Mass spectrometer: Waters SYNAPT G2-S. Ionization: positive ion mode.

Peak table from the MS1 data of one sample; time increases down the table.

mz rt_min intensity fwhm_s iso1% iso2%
820.638 12.77 5.0e2 21 - -
844.685 12.78 7.2e2 26 - -
733.534 12.78 6.6e2 23 - -
469.328 12.78 4.2e2 20 - -
848.775 12.80 4.5e2 12 - -
823.751 12.80 4.3e2 6 - -
626.658 12.82 4.0e3 12 43 13
727.543 12.82 5.6e2 24 - -
269.099 12.82 5.1e2 18 - -
813.599 12.82 4.7e2 17 - -
761.605 12.82 4.5e2 8 - -
1040.783 12.83 1.1e3 12 46 -
803.650 12.83 8.3e2 20 48 -
733.514 12.83 6.4e2 12 - -
733.543 12.83 5.6e2 8 - -
483.219 12.83 5.6e2 19 - -
593.420 12.83 5.6e2 13 - -
787.621 12.83 4.9e2 17 - -
801.635 12.83 4.8e2 16 - -
914.674 12.83 4.8e2 12 - -
855.681 12.83 4.8e2 43 - -
720.520 12.83 4.6e2 18 - -
649.480 12.85 1.3e3 13 41 -
970.740 12.85 7.7e2 15 49 -
789.633 12.85 7.4e2 17 - -
703.543 12.85 7.3e2 6 - -
869.707 12.85 6.5e2 15 - -
718.508 12.85 6.0e2 17 - -
701.526 12.85 5.1e2 15 - -
731.516 12.85 4.5e2 10 - -
731.575 12.85 4.4e2 20 - -
732.513 12.87 8.1e2 21 - -
815.661 12.87 7.9e2 14 - -
776.540 12.87 6.0e2 12 - -
813.635 12.87 5.2e2 10 - -
523.471 12.87 4.7e2 19 - -
633.513 12.87 4.7e2 24 - -
801.694 12.87 4.7e2 7 - -
650.480 12.87 4.3e2 22 - -
734.545 12.89 4.6e2 15 - -
701.534 12.89 4.4e2 18 - -
996.757 12.90 1.8e3 12 49 24
717.506 12.90 9.0e2 18 - -
869.696 12.90 8.5e2 7 65 -
843.675 12.90 8.0e2 26 - -
895.716 12.90 5.1e2 27 - -
891.668 12.90 4.6e2 52 - -
535.471 12.90 4.6e2 15 - -
719.517 12.93 1.4e3 12 - -
230.248 12.93 1.3e3 159 - -
822.751 12.93 1.1e3 17 - -
429.240 12.93 1.1e3 32 - -
817.667 12.93 1.1e3 17 52 -
304.300 12.93 8.8e2 69 28 -
808.735 12.93 8.1e2 6 57 -
794.720 12.93 8.0e2 59 - -
782.722 12.93 7.9e2 17 - -
803.640 12.93 7.4e2 7 - -
831.677 12.93 7.3e2 24 40 -
806.723 12.93 7.2e2 13 - -
841.663 12.93 6.9e2 22 56 -
633.505 12.93 6.6e2 20 - -
628.549 12.93 6.6e2 18 - -
899.787 12.93 6.2e2 23 52 -
834.758 12.93 6.1e2 14 - -
830.665 12.93 5.8e2 11 - -
827.706 12.93 5.7e2 15 - -
775.616 12.93 5.7e2 24 - -
844.693 12.93 5.2e2 8 - -
638.480 12.93 5.1e2 29 - -
790.586 12.93 5.0e2 11 71 -
821.743 12.93 4.9e2 21 - -
797.742 12.93 4.9e2 35 - -
731.528 12.93 4.9e2 10 - -
570.458 12.93 4.7e2 42 - -
769.711 12.93 4.6e2 25 - -
813.691 12.93 4.4e2 17 74 -
856.726 12.93 4.3e2 5 - -
705.496 12.93 4.3e2 10 - -
773.660 12.93 4.3e2 47 - -
745.537 12.93 4.3e2 44 - -
870.649 12.93 4.2e2 32 - -
870.742 12.93 4.1e2 15 - -
997.756 12.95 1.0e3 13 41 -
719.525 12.95 8.4e2 15 - -
504.435 12.95 7.4e2 6 - -
827.641 12.95 5.7e2 10 - -
919.700 12.95 5.3e2 14 - -
583.405 12.95 5.3e2 28 - -
817.584 12.95 4.3e2 10 - -
926.713 12.97 1.1e3 11 59 -
462.290 12.97 5.9e2 36 - -
874.785 12.97 5.4e2 17 - -
921.732 12.97 5.3e2 23 - -
715.483 12.97 5.2e2 29 57 -
953.745 12.97 4.8e2 10 - -
717.563 12.97 4.6e2 19 - -
820.731 12.97 4.5e2 8 - -
702.535 12.97 4.4e2 4 - -
792.671 12.97 4.1e2 8 - -
